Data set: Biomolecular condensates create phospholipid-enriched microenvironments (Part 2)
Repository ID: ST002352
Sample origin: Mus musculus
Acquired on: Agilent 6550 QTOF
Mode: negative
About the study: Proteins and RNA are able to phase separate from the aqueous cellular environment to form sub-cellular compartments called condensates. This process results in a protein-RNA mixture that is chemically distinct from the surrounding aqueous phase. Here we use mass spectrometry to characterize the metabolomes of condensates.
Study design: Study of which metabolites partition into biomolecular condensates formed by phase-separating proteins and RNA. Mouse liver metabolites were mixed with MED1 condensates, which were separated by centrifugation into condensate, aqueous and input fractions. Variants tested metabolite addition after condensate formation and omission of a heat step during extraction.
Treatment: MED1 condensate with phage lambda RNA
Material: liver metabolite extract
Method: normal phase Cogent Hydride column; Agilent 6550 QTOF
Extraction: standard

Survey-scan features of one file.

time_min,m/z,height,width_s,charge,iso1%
0.79,515.013,1.8e4,7,-,-
0.79,489.014,1.7e4,9,-,-
0.79,561.018,1.7e4,8,-,-
0.79,216.993,1.7e4,4,-,-
0.79,539.018,1.7e4,6,-,-
0.79,411.011,1.7e4,7,-,-
0.79,390.018,1.7e4,7,-,-
0.79,425.012,1.7e4,6,-,-
0.79,368.008,1.7e4,6,-,-
0.79,543.017,1.7e4,8,-,-
0.79,457.013,1.6e4,8,-,-
0.79,625.021,1.6e4,6,-,-
0.79,579.018,1.6e4,8,-,-
0.79,605.018,1.6e4,6,-,-
0.79,229.145,1.6e4,6,-,-
0.79,471.010,1.6e4,8,-,-
0.79,551.016,1.6e4,7,-,-
0.79,595.019,1.5e4,6,-,-
0.79,557.019,1.5e4,6,-,-
0.79,607.021,1.5e4,6,-,-
0.79,507.016,1.4e4,6,-,-
0.80,467.009,2.1e4,11,-,-
0.80,216.854,2.0e4,9,-,-
0.85,395.249,4.7e4,4,-,-
0.85,403.195,4.4e4,5,-,-
0.85,549.286,4.2e4,6,-,-
0.85,377.069,3.7e4,7,-,-
0.85,551.268,3.7e4,6,-,-
0.87,588.259,4.7e4,7,-,-
0.87,418.978,4.1e4,5,-,-
0.87,430.963,4.0e4,7,-,-
0.87,602.275,3.0e4,7,-,-
0.89,512.962,5.0e4,8,-,-
0.89,216.968,4.9e4,9,-,-
0.89,689.002,4.6e4,15,-,-
0.89,397.077,3.4e4,7,-,-
0.89,347.186,3.0e4,7,-,-
0.89,462.968,2.5e4,7,-,-
0.89,414.970,2.3e4,6,-,-
0.90,574.945,2.2e4,5,-,-
0.92,665.391,3.8e4,7,-,-
0.94,609.328,2.5e4,5,-,-
0.95,412.117,2.7e4,9,-,-
0.95,426.133,2.4e4,8,-,-
0.95,666.031,1.3e4,7,-,-
0.97,427.179,3.9e4,8,-,-
0.97,124.987,3.0e4,8,-,-
0.97,197.049,2.0e4,10,-,-
0.97,699.021,1.6e4,80,-,-
0.99,212.981,4.4e4,18,-,-
0.99,432.221,3.5e4,8,-,-
0.99,581.015,2.1e4,45,-,-
0.99,631.017,2.0e4,45,-,-
0.99,567.009,1.9e4,45,-,-
0.99,605.015,1.9e4,89,-,-
0.99,663.020,1.8e4,45,-,-
0.99,292.990,1.7e4,8,-,-
0.99,677.023,1.6e4,45,-,-
0.99,695.023,1.6e4,44,-,-
0.99,751.025,1.6e4,44,-,-
0.99,211.028,1.5e4,7,-,-
0.99,763.025,1.5e4,44,-,-
0.99,641.017,1.5e4,79,-,-
0.99,347.998,1.3e4,6,-,-
0.99,717.022,1.3e4,44,-,-
0.99,767.027,1.3e4,31,-,-
0.99,819.026,1.3e4,28,-,-
1.00,268.991,4.1e4,7,-,-
1.00,159.920,3.9e4,9,-,-
1.00,417.007,3.1e4,7,-,-
1.00,408.997,3.0e4,154,-,-
1.00,467.005,2.8e4,9,-,-
1.00,163.914,2.7e4,8,-,-
1.00,435.002,2.7e4,8,-,-
1.00,458.998,2.6e4,46,-,-
1.00,499.010,2.6e4,10,-,-
1.00,441.003,2.5e4,77,-,-
1.00,146.963,2.5e4,8,-,-
1.00,517.005,2.4e4,8,-,-
1.00,423.008,2.4e4,127,-,-
1.00,473.008,2.3e4,54,-,-
1.00,531.013,2.3e4,46,1,53
1.00,245.987,2.2e4,12,-,-
1.00,280.984,2.2e4,16,-,-
1.00,549.011,2.2e4,46,-,-
1.00,523.009,2.2e4,93,-,-
1.00,491.004,2.2e4,91,-,-
1.00,146.988,2.2e4,43,-,-
1.00,373.006,2.1e4,43,-,-
1.00,613.018,2.1e4,46,-,-
1.00,402.996,2.1e4,4,-,-
1.00,555.013,2.0e4,90,-,-
1.00,426.995,2.0e4,20,-,-
1.00,563.015,2.0e4,45,-,-
1.00,479.007,2.0e4,7,-,-
1.00,541.007,1.9e4,45,-,-
1.00,505.011,1.9e4,124,-,-
1.00,587.016,1.9e4,45,-,-
1.00,162.939,1.9e4,7,-,-
1.00,452.998,1.9e4,4,-,-
1.00,573.011,1.9e4,90,-,-
1.00,599.015,1.9e4,20,-,-
1.00,669.023,1.9e4,44,1,68
1.00,535.004,1.9e4,5,-,-
1.00,509.004,1.8e4,6,-,-
1.00,649.017,1.8e4,45,-,-
1.00,595.018,1.8e4,44,-,-
1.00,545.015,1.8e4,44,-,-
1.00,655.018,1.8e4,44,-,-
1.00,537.014,1.8e4,89,-,-
1.00,651.021,1.8e4,84,-,-
1.00,543.016,1.8e4,87,-,-
1.00,487.011,1.8e4,44,-,-
1.00,619.018,1.7e4,87,-,-
1.00,569.014,1.7e4,44,-,-
1.00,683.022,1.7e4,79,-,-
1.00,681.019,1.7e4,44,-,-
1.00,607.019,1.7e4,45,-,-
1.00,713.022,1.7e4,46,1,68
1.00,304.996,1.7e4,4,-,-
1.00,645.020,1.7e4,44,-,-
1.00,623.015,1.7e4,44,-,-
1.00,701.022,1.7e4,79,1,68
1.00,643.019,1.7e4,45,-,-
1.00,561.015,1.7e4,87,-,-
1.00,585.013,1.7e4,17,-,-
1.00,593.018,1.7e4,44,-,-
1.00,693.022,1.7e4,44,-,-
1.00,529.013,1.7e4,90,-,-
1.00,579.017,1.7e4,18,-,-
1.00,501.013,1.7e4,21,-,-
1.00,565.015,1.6e4,87,-,-
1.00,547.013,1.6e4,44,-,-
1.00,511.013,1.6e4,44,-,-
1.00,625.020,1.6e4,44,-,-
1.00,609.017,1.6e4,44,-,-
1.00,697.023,1.6e4,83,-,-
1.00,637.018,1.6e4,88,-,-
1.00,483.012,1.6e4,8,-,-
1.00,497.011,1.6e4,5,-,-
1.00,471.009,1.6e4,20,-,-
1.00,477.003,1.6e4,4,-,-
1.00,745.024,1.6e4,45,-,-
1.00,627.020,1.6e4,87,-,-
1.00,667.019,1.6e4,75,-,-
1.00,727.024,1.6e4,44,-,-
1.00,559.008,1.6e4,4,-,-
1.00,691.021,1.6e4,43,-,-
1.00,657.023,1.6e4,44,-,-
1.00,633.019,1.6e4,44,-,-
1.00,709.026,1.6e4,43,-,-
1.00,355.001,1.6e4,6,-,-
1.00,675.026,1.5e4,89,-,-
1.00,665.021,1.5e4,44,-,-
1.00,527.012,1.5e4,89,-,-
1.00,707.024,1.5e4,44,-,-
1.00,503.004,1.5e4,4,-,-
1.00,461.012,1.5e4,84,-,-
1.00,719.022,1.5e4,76,-,-
1.00,443.012,1.5e4,24,-,-
1.00,551.015,1.5e4,43,-,-
1.00,553.008,1.5e4,5,-,-
1.00,741.025,1.5e4,44,-,-
1.00,777.028,1.5e4,29,-,-
1.00,421.002,1.5e4,4,-,-
1.00,725.024,1.5e4,19,-,-
1.00,739.026,1.5e4,44,-,-
1.00,733.025,1.5e4,44,-,-
1.00,615.020,1.5e4,18,-,-
1.00,635.027,1.5e4,18,-,-
1.00,597.016,1.5e4,44,-,-
1.00,749.024,1.5e4,33,-,-
1.00,705.021,1.5e4,70,-,-
1.00,783.027,1.5e4,44,-,-
1.00,679.021,1.5e4,44,-,-
1.00,673.019,1.5e4,44,-,-
1.00,589.018,1.5e4,44,-,-
1.00,723.023,1.5e4,43,-,-
1.00,575.018,1.4e4,44,-,-
1.00,539.016,1.4e4,43,-,-
1.00,659.021,1.4e4,44,-,-
1.00,775.026,1.4e4,19,-,-
1.00,489.011,1.4e4,43,-,-
1.00,744.029,1.4e4,7,-,-
1.00,769.025,1.4e4,44,-,-
1.00,759.026,1.4e4,32,-,-
1.00,451.011,1.4e4,20,-,-
1.00,765.027,1.4e4,32,-,-
1.00,773.026,1.4e4,8,-,-
1.00,737.023,1.4e4,44,-,-
1.00,653.022,1.4e4,43,-,-
1.00,787.026,1.4e4,32,-,-
1.00,781.026,1.4e4,29,-,-
1.00,629.019,1.4e4,21,-,-
1.00,729.024,1.4e4,43,-,-
1.00,680.025,1.4e4,6,-,-
1.00,603.016,1.4e4,81,-,-
1.00,755.024,1.4e4,44,-,-
1.00,791.029,1.4e4,31,-,-
1.00,795.027,1.4e4,44,-,-
1.00,621.021,1.4e4,88,-,-
1.00,592.018,1.3e4,7,-,-
1.00,710.029,1.3e4,9,-,-
1.00,753.027,1.3e4,34,-,-
1.00,735.025,1.3e4,5,-,-
1.00,434.013,1.3e4,25,-,-
1.00,761.026,1.3e4,32,-,-
1.00,580.021,1.3e4,23,-,-
1.00,548.019,1.3e4,10,-,-
1.00,820.034,1.3e4,11,-,-
1.00,292.008,1.3e4,8,-,-
1.00,771.028,1.3e4,25,-,-
1.00,616.025,1.3e4,6,-,-
1.00,807.030,1.3e4,5,-,-
1.00,606.021,1.2e4,7,-,-
1.00,706.026,1.2e4,4,-,-
1.00,813.030,1.2e4,5,-,-
1.00,712.028,1.2e4,9,-,-
1.00,758.029,1.2e4,6,-,-
1.00,823.031,1.2e4,25,-,-
1.00,838.035,1.2e4,6,-,-
1.02,221.005,4.8e4,7,-,-
1.02,352.995,2.7e4,6,-,-
1.02,385.001,2.5e4,9,-,-
1.02,213.968,2.5e4,5,-,-
1.02,983.000,2.5e4,14,-,-
1.02,449.010,2.5e4,14,-,-
1.02,399.009,2.1e4,97,-,-
1.02,687.020,1.8e4,46,1,65
1.02,431.012,1.8e4,22,-,-
1.02,493.013,1.7e4,89,-,-
1.02,455.009,1.7e4,20,-,-
1.02,209.010,1.7e4,18,-,-
1.02,611.017,1.7e4,44,-,-
1.02,583.017,1.7e4,85,-,-
1.02,515.015,1.6e4,45,-,-
1.02,414.991,1.6e4,6,-,-
1.02,429.008,1.6e4,34,-,-
1.02,387.006,1.6e4,44,-,-
1.02,591.012,1.6e4,90,-,-
1.02,577.018,1.6e4,19,-,-
1.02,411.010,1.6e4,85,-,-
1.02,475.015,1.5e4,18,-,-
1.02,289.003,1.5e4,10,-,-
1.02,639.021,1.5e4,44,-,-
1.02,557.018,1.5e4,20,-,-
1.02,401.009,1.5e4,24,-,-
1.02,379.008,1.5e4,13,-,-
1.02,323.003,1.5e4,18,-,-
1.02,731.022,1.5e4,45,-,-
1.02,521.014,1.5e4,18,-,-
1.02,571.016,1.5e4,44,-,-
1.02,433.010,1.5e4,41,-,-
1.02,439.008,1.4e4,6,-,-
1.02,747.026,1.4e4,44,-,-
1.02,711.022,1.4e4,44,-,-
1.02,757.026,1.4e4,42,-,-
1.02,721.025,1.4e4,44,-,-
1.02,743.025,1.4e4,43,-,-
1.02,351.007,1.4e4,9,-,-
1.02,457.013,1.3e4,15,-,-
1.02,516.017,1.3e4,41,-,-
1.02,789.029,1.3e4,33,-,-
1.02,383.011,1.3e4,9,-,-
1.02,793.028,1.3e4,6,-,-
1.02,630.024,1.3e4,4,-,-
1.02,596.023,1.3e4,10,-,-
1.02,556.018,1.3e4,9,-,-
1.02,785.031,1.3e4,8,-,-
1.02,779.026,1.2e4,26,-,-
1.02,652.028,1.2e4,8,-,-
1.02,598.021,1.2e4,7,-,-
1.02,612.022,1.2e4,7,-,-
1.02,762.030,1.2e4,7,-,-
1.02,738.028,1.2e4,8,-,-
1.02,610.021,1.2e4,5,-,-
1.03,497.167,4.7e4,9,-,-
1.03,397.070,3.7e4,9,-,-
1.03,270.984,3.3e4,14,-,-
1.03,165.020,2.8e4,16,-,-
1.03,335.002,2.6e4,15,-,-
1.03,302.995,2.5e4,7,-,-
1.03,317.008,2.2e4,6,-,-
1.03,483.308,2.2e4,8,-,-
1.03,142.995,2.0e4,6,-,-
1.03,690.015,1.7e4,14,-,-
1.03,297.004,1.7e4,14,-,-
1.03,357.006,1.6e4,45,-,-
1.03,601.018,1.5e4,85,-,-
1.03,662.033,1.4e4,12,-,-
1.03,310.001,1.2e4,6,-,-
1.03,588.021,1.2e4,13,-,-
1.03,648.024,1.2e4,6,-,-
1.05,218.988,5.1e4,28,-,-
1.05,169.017,4.5e4,14,-,-
1.05,403.066,4.3e4,16,-,-
1.05,80.917,3.5e4,9,-,-
1.05,235.954,3.0e4,23,-,-
1.05,157.955,2.9e4,6,-,-
1.05,538.318,2.4e4,4,-,-
1.05,241.073,2.1e4,6,-,-
1.05,238.981,2.0e4,5,-,-
1.05,183.033,1.9e4,10,-,-
1.05,154.064,1.9e4,4,-,-
1.05,159.940,1.8e4,5,-,-
1.05,374.050,1.7e4,12,-,-
1.05,339.012,1.6e4,18,-,-
1.05,305.002,1.5e4,5,-,-
1.05,607.131,1.5e4,4,-,-
1.05,685.020,1.5e4,20,-,-
1.05,656.031,1.5e4,12,-,-
1.05,356.172,1.5e4,17,-,-
1.05,682.027,1.4e4,21,-,-
1.05,360.001,1.4e4,18,-,-
1.05,400.016,1.3e4,6,-,-
1.07,155.002,4.2e4,11,-,-
1.07,361.996,3.6e4,5,-,-
1.07,117.929,3.4e4,9,-,-
1.07,78.919,2.8e4,9,-,-
1.07,140.986,2.4e4,15,-,-
1.07,309.103,2.1e4,13,-,-
1.07,349.096,1.9e4,11,-,-
1.07,363.009,1.7e4,16,-,-
1.07,185.014,1.7e4,11,-,-
1.07,389.010,1.6e4,14,-,-
1.07,416.005,1.5e4,9,-,-
1.07,406.020,1.5e4,9,-,-
1.07,199.025,1.5e4,5,-,-
1.07,658.036,1.5e4,12,-,-
1.07,674.029,1.4e4,19,-,-
1.07,312.010,1.3e4,20,-,-
1.07,694.027,1.2e4,20,-,-
1.08,501.179,5.2e4,6,-,-
1.08,288.929,5.0e4,4,-,-
1.08,515.195,4.6e4,6,-,-
1.08,130.945,4.4e4,8,-,-
1.08,324.006,3.5e4,6,-,-
1.08,405.018,3.0e4,13,-,-
1.08,329.033,2.4e4,7,-,-
1.08,653.300,2.1e4,4,-,-
1.08,529.212,2.1e4,5,-,-
1.08,231.996,2.0e4,13,-,-
1.08,487.163,1.9e4,4,-,-
1.08,202.998,1.9e4,22,-,-
1.08,696.024,1.8e4,13,-,-
1.08,698.020,1.6e4,22,-,-
1.08,379.176,1.4e4,7,-,-
1.08,494.259,1.4e4,6,-,-
1.08,201.021,1.3e4,7,-,-
1.10,363.182,4.8e4,11,-,-
1.10,138.985,4.2e4,16,-,-
1.10,269.997,3.8e4,22,-,-
1.10,857.270,2.0e4,4,-,-
1.10,1036.005,1.8e4,21,-,-
1.10,634.045,1.3e4,5,-,-
1.12,347.186,4.4e4,7,-,-
1.12,391.176,1.9e4,5,-,-
1.12,433.068,1.8e4,13,-,-
1.12,797.028,1.1e4,19,-,-
1.13,841.501,4.5e4,8,1,47
1.13,89.025,4.2e4,19,-,-
1.13,94.995,3.2e4,13,-,-
1.13,839.486,2.8e4,6,1,59
1.13,234.996,2.4e4,31,-,-
1.13,161.010,2.2e4,12,-,-
1.13,379.209,1.5e4,6,-,-
1.13,813.028,1.3e4,19,-,-
1.13,649.070,1.3e4,12,-,-
1.15,843.515,2.2e4,7,-,-
1.15,313.065,1.4e4,7,-,-
1.15,851.031,1.2e4,4,-,-
1.17,155.866,4.9e4,21,-,-
1.17,122.976,4.3e4,16,-,-
1.17,815.486,2.1e4,5,-,-
1.17,419.078,1.8e4,13,-,-
1.18,215.024,4.9e4,14,-,-
1.18,200.991,3.7e4,16,-,-
1.18,422.229,3.1e4,6,-,-
1.18,300.010,1.6e4,13,-,-
1.18,487.237,1.5e4,10,-,-
1.18,815.031,1.4e4,29,-,-
1.18,228.999,1.3e4,18,-,-
1.18,389.005,1.3e4,32,-,-
1.18,289.008,1.3e4,7,-,-
1.18,337.012,1.2e4,11,-,-
1.18,863.031,1.1e4,9,-,-
1.18,726.031,1.1e4,6,-,-
1.18,466.017,1.1e4,4,-,-
1.20,132.954,4.4e4,21,-,-
1.20,793.501,3.7e4,8,1,50
1.20,791.486,2.6e4,8,-,-
1.20,57.034,2.0e4,15,-,-
1.20,234.005,1.8e4,18,-,-
1.20,292.014,1.4e4,13,-,-
1.20,263.000,1.4e4,8,-,-
1.20,302.015,1.3e4,7,-,-
1.20,847.031,1.1e4,9,-,-
1.20,614.025,1.1e4,11,-,-
1.22,790.379,4.5e4,8,1,42
1.22,449.099,4.1e4,14,-,-
